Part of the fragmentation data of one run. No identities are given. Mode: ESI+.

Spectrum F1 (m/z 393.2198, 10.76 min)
{"mzs": [149.0227, 152.9331, 164.9877, 205.1070, 235.7651, 243.0726, 256.0838, 269.0760, 291.8891, 297.1171, 303.1887, 311.1584, 327.1597, 329.1842, 329.3328, 347.1845, 348.1900, 353.1405, 353.3279, 365.1989, 370.2114, 370.8018], "intensities": [38, 14, 13, 12, 11, 10, 10, 13, 11, 13, 12, 14, 14, 15, 11, 100, 14, 10, 14, 15, 15, 11]}

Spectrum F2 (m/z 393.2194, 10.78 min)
{"mzs": [149.0215, 166.9810, 183.0522, 192.9921, 217.0517, 275.7863, 286.9755, 311.1693, 312.8456, 327.1635, 327.1879, 329.1777, 336.1668, 343.2550, 344.3165, 347.1844, 348.1904, 354.7906, 364.7069, 365.1961, 367.2002, 371.2138], "intensities": [21, 14, 15, 11, 12, 14, 12, 13, 16, 13, 15, 40, 27, 12, 13, 100, 17, 16, 17, 18, 13, 14]}

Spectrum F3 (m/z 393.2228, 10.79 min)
{"mzs": [81.0704, 115.0094, 142.9628, 149.0246, 153.0402, 231.1767, 263.8706, 305.1399, 305.8030, 321.3333, 327.1618, 329.1787, 330.1885, 336.1710, 345.1890, 347.1898, 348.1868, 363.8690, 365.2074, 366.2001, 369.1868, 371.1918], "intensities": [8, 11, 9, 32, 10, 10, 8, 9, 10, 11, 14, 32, 14, 9, 9, 100, 12, 9, 35, 16, 9, 15]}

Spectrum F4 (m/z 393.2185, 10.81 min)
{"mzs": [90.9530, 98.1074, 131.9550, 149.0232, 151.9790, 189.0635, 193.0636, 227.1941, 327.1563, 328.1884, 329.1739, 338.7620, 345.1778, 347.1872, 348.1945, 352.1940, 354.1670, 365.1960, 372.1931, 377.0234, 377.2958, 391.0359], "intensities": [21, 21, 20, 35, 21, 20, 20, 22, 30, 31, 53, 23, 35, 100, 55, 25, 23, 84, 19, 23, 24, 21]}

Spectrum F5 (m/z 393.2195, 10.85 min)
{"mzs": [149.0224, 154.0059, 177.0326, 209.0287, 215.0116, 231.9740, 259.3195, 275.8779, 284.0956, 290.8138, 325.1406, 329.1783, 329.4032, 345.1913, 346.3283, 347.1861, 352.8432, 364.2029, 367.3239, 370.2019, 371.2079, 393.2164], "intensities": [35, 16, 14, 14, 13, 16, 13, 13, 13, 15, 25, 49, 14, 16, 19, 100, 13, 21, 13, 14, 17, 17]}

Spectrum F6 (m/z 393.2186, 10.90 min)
{"mzs": [149.0247, 175.0085, 175.9966, 227.1986, 256.0809, 277.0912, 308.1723, 311.1664, 329.1732, 330.1916, 331.1806, 333.3383, 335.2466, 339.3304, 342.7574, 347.1884, 358.8992, 363.1884, 365.2008, 370.2473, 371.1699, 391.2007], "intensities": [25, 10, 7, 10, 9, 8, 9, 12, 55, 13, 14, 8, 8, 8, 10, 100, 11, 8, 16, 12, 8, 12]}

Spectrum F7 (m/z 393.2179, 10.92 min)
{"mzs": [87.9595, 141.9603, 142.9424, 147.9898, 149.0299, 162.9712, 179.0535, 180.9977, 211.0452, 239.0592, 263.0780, 303.1781, 329.1858, 330.1782, 345.1912, 347.1865, 348.1843, 360.8232, 360.9621, 364.7243, 365.2007, 369.8194], "intensities": [12, 8, 9, 8, 10, 8, 10, 12, 9, 12, 10, 15, 12, 9, 17, 100, 22, 9, 9, 9, 36, 9]}

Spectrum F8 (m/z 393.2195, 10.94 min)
{"mzs": [113.9660, 138.9982, 140.9925, 149.0241, 167.0294, 181.0370, 185.9927, 197.0645, 199.1662, 205.0645, 227.9659, 259.0576, 278.8900, 323.1334, 325.1416, 329.1799, 336.8086, 345.1983, 347.1883, 348.1838, 365.2017, 386.8088], "intensities": [17, 14, 21, 94, 26, 24, 15, 17, 14, 17, 15, 19, 14, 26, 26, 52, 14, 22, 100, 21, 30, 16]}

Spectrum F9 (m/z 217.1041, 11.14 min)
{"mzs": [90.9456, 97.9701, 111.0424, 124.9490, 128.9482, 129.9765, 133.9247, 135.9409, 140.9841, 151.9427, 152.9500, 157.9612, 158.9974, 161.9759, 172.9713, 187.9148, 193.1039, 193.9652, 211.0054, 212.9497, 217.1040], "intensities": [15, 14, 9, 14, 9, 11, 13, 14, 14, 15, 19, 16, 16, 10, 12, 11, 14, 20, 11, 15, 100]}

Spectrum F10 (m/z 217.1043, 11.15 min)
{"mzs": [84.9608, 114.9707, 131.9816, 132.9630, 138.9850, 145.9355, 158.0163, 161.9569, 163.9750, 175.9758, 176.0114, 179.1135, 186.1327, 193.9870, 194.9853, 199.0768, 210.0210, 217.1026], "intensities": [11, 15, 10, 6, 10, 11, 7, 12, 16, 10, 7, 13, 8, 8, 9, 14, 10, 100]}

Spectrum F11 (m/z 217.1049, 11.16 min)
{"mzs": [145.9656, 155.0717, 160.9585, 165.8840, 170.9984, 173.9789, 175.9723, 183.9536, 193.1487, 206.9162, 207.9425, 212.9516, 217.1050], "intensities": [11, 12, 6, 4, 8, 11, 25, 12, 5, 7, 13, 7, 100]}

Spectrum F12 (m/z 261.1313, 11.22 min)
{"mzs": [128.0706, 155.0645, 157.0139, 160.9870, 183.1132, 192.8794, 194.9309, 201.0604, 201.9207, 213.9871, 214.9294, 219.9329, 221.0303, 231.1451, 237.9106, 237.9475, 243.9045, 244.1664, 261.1314], "intensities": [7, 7, 7, 6, 10, 4, 8, 6, 6, 6, 7, 4, 7, 6, 5, 4, 9, 6, 100]}

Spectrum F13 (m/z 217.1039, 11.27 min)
{"mzs": [92.8983, 99.0430, 111.9641, 131.9714, 133.9272, 143.9947, 156.9686, 165.9745, 174.1799, 178.9877, 217.1026], "intensities": [8, 19, 8, 16, 9, 8, 8, 8, 11, 9, 100]}

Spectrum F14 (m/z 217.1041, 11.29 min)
{"mzs": [113.9650, 115.9457, 131.9770, 148.9791, 167.9442, 169.9468, 170.1223, 184.9512, 196.0255, 203.8766, 217.1028], "intensities": [10, 10, 15, 14, 9, 22, 12, 16, 13, 18, 100]}

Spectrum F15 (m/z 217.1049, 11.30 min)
{"mzs": [111.0795, 147.9910, 151.9374, 153.0847, 181.1307, 202.9605, 203.8771, 208.9421, 212.9488, 215.0869, 217.1042], "intensities": [13, 18, 13, 5, 26, 7, 11, 18, 11, 15, 100]}

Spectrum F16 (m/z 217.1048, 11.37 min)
{"mzs": [133.9273, 147.9712, 151.9360, 156.9763, 176.9306, 204.9454, 217.1042], "intensities": [6, 11, 8, 10, 10, 7, 100]}

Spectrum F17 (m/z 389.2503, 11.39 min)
{"mzs": [89.0615, 99.0447, 105.0676, 123.1159, 127.8614, 145.0994, 175.1642, 189.1655, 197.1126, 199.1702, 213.9668, 242.0654, 261.9757, 262.8008, 328.7650, 336.8378, 348.1589, 363.0380, 385.0368, 386.9946, 387.2426, 389.2463], "intensities": [9, 16, 8, 10, 8, 10, 13, 10, 17, 10, 9, 9, 10, 8, 8, 14, 12, 9, 12, 8, 18, 100]}

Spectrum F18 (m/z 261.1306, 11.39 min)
{"mzs": [132.9615, 164.1089, 168.9247, 214.9294, 236.9429, 261.1315], "intensities": [11, 13, 13, 25, 17, 100]}

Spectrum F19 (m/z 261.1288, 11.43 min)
{"mzs": [108.0481, 131.9779, 147.9578, 156.9781, 157.9640, 161.1031, 162.9155, 175.0273, 184.0352, 205.1375, 223.1782, 236.8855, 239.1336, 248.8841, 261.1284], "intensities": [12, 18, 14, 12, 13, 13, 14, 13, 5, 23, 18, 8, 7, 16, 100]}

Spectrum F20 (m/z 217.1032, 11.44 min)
{"mzs": [97.0053, 164.9671, 176.9923, 178.9851, 200.2076, 217.1042], "intensities": [9, 11, 10, 6, 12, 100]}

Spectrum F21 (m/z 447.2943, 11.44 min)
{"mzs": [95.0801, 133.0228, 137.0237, 149.1330, 171.9978, 177.0195, 201.8899, 209.0629, 281.9896, 302.1693, 315.1698, 315.7396, 335.0817, 370.9915, 376.9585, 379.8044, 417.2341, 420.7970, 422.0317, 429.3900, 440.2974, 447.2908], "intensities": [6, 8, 6, 5, 5, 5, 5, 6, 10, 8, 5, 6, 5, 6, 7, 8, 5, 7, 7, 6, 6, 100]}

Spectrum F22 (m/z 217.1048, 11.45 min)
{"mzs": [80.9470, 91.9517, 127.0735, 127.9565, 132.1032, 151.9388, 153.9349, 174.9493, 184.9255, 209.0710, 210.1819, 217.1026], "intensities": [13, 8, 12, 9, 12, 9, 8, 9, 8, 8, 10, 100]}

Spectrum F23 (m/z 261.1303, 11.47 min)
{"mzs": [76.0252, 99.9839, 132.1070, 212.9912, 220.1026, 230.1428, 259.1215, 261.1299], "intensities": [5, 6, 14, 3, 9, 4, 5, 100]}

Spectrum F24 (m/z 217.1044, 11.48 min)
{"mzs": [90.9010, 109.1032, 117.9702, 134.9337, 135.9221, 182.1049, 183.1728, 207.9353, 217.1046], "intensities": [7, 6, 8, 9, 6, 10, 12, 9, 100]}

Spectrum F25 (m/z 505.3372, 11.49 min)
{"mzs": [109.1022, 119.0502, 119.0817, 133.9665, 151.1125, 152.8694, 170.1124, 172.1304, 205.1951, 227.1984, 235.1070, 269.2381, 301.0038, 313.2001, 343.9752, 373.8236, 385.8975, 394.9229, 502.4067, 503.1131, 503.3220, 505.3362], "intensities": [6, 7, 7, 7, 7, 6, 7, 8, 11, 14, 7, 7, 7, 9, 7, 12, 8, 8, 8, 7, 16, 100]}

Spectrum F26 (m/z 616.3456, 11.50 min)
{"mzs": [117.0871, 133.0135, 171.0140, 184.0315, 194.9823, 207.0070, 219.1932, 227.2049, 236.0528, 250.0484, 268.0522, 268.2212, 281.0376, 286.0685, 287.0633, 431.1663, 444.8907, 510.1493, 579.1550, 593.1859, 597.2284, 616.3417], "intensities": [4, 4, 7, 6, 5, 10, 5, 6, 4, 6, 16, 5, 5, 100, 9, 6, 5, 5, 4, 6, 4, 8]}

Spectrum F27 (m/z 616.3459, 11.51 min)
{"mzs": [86.0579, 107.0511, 144.9615, 171.9636, 184.0323, 207.0056, 224.9934, 243.0274, 248.1229, 251.1517, 268.0584, 286.0688, 287.0731, 313.2753, 333.1566, 345.9392, 513.9276, 537.2577, 592.9247, 613.3351, 614.2438, 616.3409], "intensities": [7, 6, 5, 5, 4, 9, 4, 12, 4, 6, 7, 100, 14, 4, 4, 4, 5, 3, 5, 6, 4, 7]}

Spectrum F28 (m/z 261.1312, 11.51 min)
{"mzs": [79.0520, 80.9458, 119.0856, 152.0713, 176.0569, 199.1761, 229.1610, 261.1333], "intensities": [7, 3, 10, 8, 11, 10, 5, 100]}

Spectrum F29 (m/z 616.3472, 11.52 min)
{"mzs": [98.9841, 113.0956, 133.0618, 146.9531, 157.1026, 160.0478, 167.0737, 189.0130, 207.9982, 225.0201, 225.9288, 250.0455, 268.0566, 286.0690, 287.0685, 289.1934, 313.2767, 366.8794, 440.8246, 555.2963, 613.3455, 616.3550], "intensities": [9, 11, 11, 10, 12, 9, 12, 10, 10, 24, 10, 15, 11, 100, 23, 10, 16, 10, 13, 10, 13, 21]}

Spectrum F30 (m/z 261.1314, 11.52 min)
{"mzs": [119.9514, 190.8722, 199.1712, 208.1188, 210.7588, 211.0078, 214.0120, 236.8723, 249.9186, 259.1129], "intensities": [75, 50, 58, 100, 23, 50, 71, 50, 25, 56]}

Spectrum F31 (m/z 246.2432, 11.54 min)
{"mzs": [123.0718, 124.0878, 137.0821, 155.9789, 205.1266, 228.2333, 246.2435], "intensities": [4, 13, 5, 3, 5, 5, 100]}

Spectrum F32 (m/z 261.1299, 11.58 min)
{"mzs": [137.1318, 155.0592, 174.1297, 190.1684, 199.1638, 261.1294], "intensities": [11, 7, 4, 10, 7, 100]}

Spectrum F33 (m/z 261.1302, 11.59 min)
{"mzs": [109.0771, 160.0823, 206.8696, 215.1320, 229.9529, 236.8908, 241.8781, 242.2142, 261.1328], "intensities": [14, 9, 9, 11, 6, 6, 7, 11, 100]}

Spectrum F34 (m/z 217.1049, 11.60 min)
{"mzs": [122.0326, 129.9750, 135.9295, 151.9171, 151.9370, 198.1812, 199.1294, 217.1065], "intensities": [9, 10, 8, 8, 18, 5, 7, 100]}

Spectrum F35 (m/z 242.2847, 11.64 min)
{"mzs": [79.0536, 85.0999, 155.0898, 193.8845, 196.9674, 242.2810], "intensities": [11, 8, 7, 8, 8, 100]}

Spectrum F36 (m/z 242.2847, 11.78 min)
{"mzs": [85.1007, 113.0606, 113.1334, 117.0900, 201.1880, 205.1563, 242.2849], "intensities": [12, 5, 6, 7, 6, 6, 100]}

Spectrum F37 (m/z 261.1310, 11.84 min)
{"mzs": [203.1822, 233.9215, 259.1111, 261.1293], "intensities": [10, 9, 9, 100]}

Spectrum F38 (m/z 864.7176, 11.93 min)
{"mzs": [255.2291, 283.2632, 284.2685, 285.2660, 311.2939, 593.2867, 864.7119], "intensities": [4, 100, 17, 2, 6, 3, 22]}

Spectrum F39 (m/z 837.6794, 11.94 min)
{"mzs": [87.0487, 117.0893, 147.1180, 149.1286, 165.0932, 215.1492, 233.1724, 251.2308, 269.0478, 311.2936, 312.2897, 313.3086, 340.1964, 439.2338, 558.5024, 582.0952, 675.6036, 816.5464, 833.7427, 835.6031, 835.6421, 837.6780], "intensities": [2, 2, 2, 2, 2, 2, 2, 2, 2, 12, 2, 2, 2, 2, 2, 2, 2, 2, 3, 3, 3, 100]}

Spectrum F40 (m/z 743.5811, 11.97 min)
{"mzs": [81.0678, 83.0873, 109.1021, 117.0922, 133.1024, 184.0726, 195.1248, 223.1288, 272.1948, 306.2867, 310.2816, 311.2044, 311.2948, 339.2851, 377.2185, 460.7124, 535.3629, 603.5474, 723.6146, 735.5322, 740.5940, 743.5781], "intensities": [4, 6, 3, 6, 4, 6, 5, 3, 3, 4, 6, 3, 4, 4, 4, 3, 3, 3, 4, 3, 5, 100]}

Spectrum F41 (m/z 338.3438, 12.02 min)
{"mzs": [76.0729, 79.0573, 85.0993, 97.1016, 98.0690, 109.1015, 114.0920, 119.0885, 121.0979, 135.1116, 137.1339, 143.9740, 149.1265, 160.0778, 179.1856, 186.9233, 224.1222, 226.2177, 309.9005, 321.3218, 336.2598, 338.3425], "intensities": [17, 16, 15, 32, 15, 16, 18, 15, 36, 18, 18, 18, 15, 21, 20, 14, 19, 17, 19, 27, 13, 100]}

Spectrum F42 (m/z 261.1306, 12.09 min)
{"mzs": [87.0432, 123.1165, 190.8706, 208.8822, 261.1275], "intensities": [6, 11, 16, 16, 100]}

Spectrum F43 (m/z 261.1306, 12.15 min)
{"mzs": [107.0825, 261.1272], "intensities": [10, 100]}

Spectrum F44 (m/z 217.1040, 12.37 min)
{"mzs": [133.9226, 152.1510, 217.1069], "intensities": [14, 5, 100]}

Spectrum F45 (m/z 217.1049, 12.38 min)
{"mzs": [80.9476, 113.9628, 131.9260, 177.1161, 217.1057], "intensities": [12, 16, 13, 14, 100]}

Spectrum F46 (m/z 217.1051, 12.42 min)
{"mzs": [102.9458, 123.0829, 204.1314, 217.1039], "intensities": [15, 18, 13, 100]}

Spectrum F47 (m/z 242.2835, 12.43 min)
{"mzs": [113.9606, 175.9910, 214.2189, 225.0437, 242.2851], "intensities": [10, 9, 13, 5, 100]}

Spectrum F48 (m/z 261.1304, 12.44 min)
{"mzs": [173.1325, 180.9906, 201.1464, 227.8949, 231.8962, 238.0991, 238.8764, 239.0502, 239.7376, 254.8863, 254.9643, 259.1130, 261.1278], "intensities": [14, 9, 9, 17, 15, 8, 11, 11, 4, 12, 9, 24, 100]}

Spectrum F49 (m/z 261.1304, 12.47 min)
{"mzs": [119.0808, 174.8800, 190.8709, 208.8890, 213.9662, 220.1587, 226.8859, 231.8997, 241.9980, 249.9146, 254.8870, 261.1267], "intensities": [2, 10, 5, 5, 5, 8, 4, 5, 4, 7, 11, 100]}

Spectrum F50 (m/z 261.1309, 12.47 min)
{"mzs": [95.0511, 102.0903, 128.1144, 146.0999, 148.0841, 218.8672, 225.8861, 259.1110, 261.1309], "intensities": [11, 9, 12, 7, 8, 7, 5, 8, 100]}

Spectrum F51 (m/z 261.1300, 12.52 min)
{"mzs": [115.9558, 123.9560, 154.9282, 195.9646, 202.0961, 219.0947, 226.8949, 227.9461, 231.8952, 237.9494, 254.8780, 261.1291], "intensities": [7, 11, 7, 12, 7, 8, 9, 10, 8, 9, 13, 100]}

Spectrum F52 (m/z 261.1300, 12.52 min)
{"mzs": [99.9401, 129.0821, 212.8696, 216.8939, 220.0912, 236.8759, 237.9408, 238.8859, 249.8940, 254.8921, 259.1120, 261.1301], "intensities": [6, 2, 2, 3, 3, 9, 3, 4, 4, 7, 10, 100]}

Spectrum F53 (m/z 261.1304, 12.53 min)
{"mzs": [80.9506, 86.0963, 178.9836, 199.1652, 199.8627, 213.8890, 226.9049, 231.8769, 236.1036, 236.8343, 236.8727, 261.1286], "intensities": [7, 13, 14, 13, 12, 10, 12, 13, 5, 14, 9, 100]}

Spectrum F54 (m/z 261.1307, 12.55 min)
{"mzs": [109.0673, 131.0728, 157.0623, 161.1359, 164.9248, 170.1012, 177.1649, 182.8941, 211.1337, 225.8835, 236.8767, 254.1415, 255.9051, 259.1231, 261.1290], "intensities": [12, 7, 6, 10, 8, 7, 6, 5, 11, 6, 5, 9, 7, 16, 100]}

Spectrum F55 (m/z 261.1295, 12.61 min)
{"mzs": [127.9769, 132.9565, 157.1011, 188.8569, 192.8757, 196.9172, 228.8688, 231.8967, 241.8864, 259.1103, 261.1294], "intensities": [4, 12, 9, 9, 7, 15, 6, 6, 9, 12, 100]}

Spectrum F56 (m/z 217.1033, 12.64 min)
{"mzs": [112.9072, 124.9552, 131.0015, 133.9269, 151.9386, 217.1020], "intensities": [6, 11, 13, 4, 13, 100]}

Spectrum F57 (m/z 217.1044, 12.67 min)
{"mzs": [88.0753, 128.9237, 128.9605, 135.9263, 135.9441, 146.9932, 151.9377, 174.9552, 175.9979, 217.1052], "intensities": [11, 10, 9, 10, 20, 12, 14, 22, 10, 100]}

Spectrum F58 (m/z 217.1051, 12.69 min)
{"mzs": [76.9284, 144.9734, 151.9393, 153.9354, 198.1841, 214.9674, 217.1046], "intensities": [11, 6, 24, 11, 9, 11, 100]}

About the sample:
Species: Homo sapiens
MS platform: maXis
Material: feces (swab extract)
Extract: 90% ethanol-water
Data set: AMG Veg 500 09222016
MassIVE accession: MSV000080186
